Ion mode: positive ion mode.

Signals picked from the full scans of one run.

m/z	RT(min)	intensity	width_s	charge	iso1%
494.464	15.82	4.2e1	2	-	-
601.537	15.82	3.8e1	3	-	-
703.674	15.82	2.3e1	5	-	-
575.396	15.82	1.3e1	4	-	-
692.691	15.83	5.1e1	8	-	-
572.504	15.83	4.7e1	5	-	-
484.474	15.83	4.3e1	9	-	-
665.661	15.83	3.0e1	5	-	-
504.452	15.83	3.0e1	8	-	-
657.592	15.83	2.9e1	7	-	-
699.637	15.83	2.0e1	5	-	-
764.667	15.83	1.0e1	4	-	-
658.615	15.84	6.8e1	9	-	-
483.454	15.84	2.5e1	4	-	-
478.431	15.84	2.4e1	16	-	-
430.918	15.84	2.1e1	5	-	-
579.562	15.85	6.9e1	13	-	-
642.586	15.85	6.0e1	8	1	66
141.981	15.85	5.1e1	7	-	-
546.497	15.85	4.8e1	4	-	-
645.608	15.85	4.1e1	4	-	-
436.366	15.85	2.6e1	4	-	-
456.448	15.85	2.4e1	10	-	-
756.718	15.85	1.8e1	5	-	-
663.447	15.85	1.3e1	4	-	-
577.535	15.86	5.4e1	5	-	-
637.629	15.86	5.2e1	3	-	-
603.560	15.86	4.8e1	9	-	-
706.701	15.86	3.5e1	7	-	-
470.460	15.86	3.3e1	2	-	-
499.500	15.86	2.6e1	3	-	-
693.693	15.86	2.3e1	3	-	-
355.270	15.86	1.6e1	5	-	-
607.586	15.86	6.3e1	11	-	-
586.522	15.86	5.5e1	7	-	-
525.517	15.86	4.2e1	3	-	-
497.486	15.86	2.9e1	5	-	-
701.676	15.86	2.3e1	5	-	-
495.459	15.86	2.2e1	4	-	-
724.666	15.86	2.0e1	4	-	-
493.454	15.86	1.7e1	5	-	-
515.536	15.86	1.4e1	3	-	-
629.566	15.87	3.4e1	6	-	-
671.609	15.87	2.8e1	6	-	-
744.701	15.87	2.4e1	7	-	-
495.468	15.87	2.3e1	5	-	-
223.982	15.87	2.1e1	4	-	-
143.069	15.87	1.8e1	5	-	-
690.677	15.88	5.3e1	25	-	-
535.494	15.88	4.6e1	6	-	-
680.683	15.88	4.5e1	5	-	-
584.502	15.88	3.3e1	5	-	-
486.498	15.88	2.6e1	5	-	-
758.738	15.88	1.9e1	7	-	-
449.367	15.88	1.9e1	5	-	-
565.537	15.89	7.0e1	14	-	-
649.629	15.89	5.4e1	5	-	-
635.611	15.89	5.3e1	7	-	-
528.538	15.89	4.3e1	6	-	-
589.550	15.89	4.3e1	5	-	-
685.631	15.89	2.3e1	5	-	-
754.701	15.89	2.1e1	4	-	-
491.415	15.89	1.2e1	4	-	-
688.653	15.90	5.9e1	19	-	-
551.521	15.90	5.8e1	8	-	-
601.539	15.90	3.2e1	4	-	-
472.478	15.90	2.1e1	6	-	-
579.550	15.91	7.0e1	3	-	-
623.615	15.91	6.7e1	7	-	-
642.579	15.91	5.4e1	4	-	-
519.456	15.91	2.6e1	5	-	-
485.482	15.91	1.8e1	6	-	-
502.427	15.91	1.6e1	5	-	-
619.596	15.91	5.5e1	8	-	-
506.462	15.91	4.5e1	10	-	-
544.475	15.91	3.7e1	7	-	-
525.507	15.91	3.7e1	3	-	-
718.714	15.91	3.6e1	7	-	-
714.669	15.91	2.8e1	4	-	-
486.488	15.91	2.3e1	3	-	-
734.742	15.91	2.3e1	3	-	-
557.461	15.91	1.5e1	6	-	-
444.335	15.91	1.1e1	3	-	-
591.562	15.92	7.0e1	24	-	-
652.656	15.92	6.3e1	15	-	-
143.957	15.92	6.1e1	21	-	-
549.512	15.92	5.1e1	16	-	-
656.599	15.92	5.0e1	18	-	-
547.491	15.92	3.5e1	7	-	-
708.710	15.92	3.3e1	6	-	-
530.469	15.92	3.1e1	6	-	-
584.605	15.92	2.8e1	4	-	-
243.885	15.92	1.8e1	4	-	-
114.014	15.92	1.2e1	7	-	-
678.670	15.93	6.8e1	15	-	-
577.545	15.93	6.4e1	6	-	-
658.619	15.93	6.1e1	5	-	-
586.532	15.93	5.7e1	7	-	-
556.562	15.93	5.5e1	8	-	-
617.569	15.93	4.9e1	10	-	-
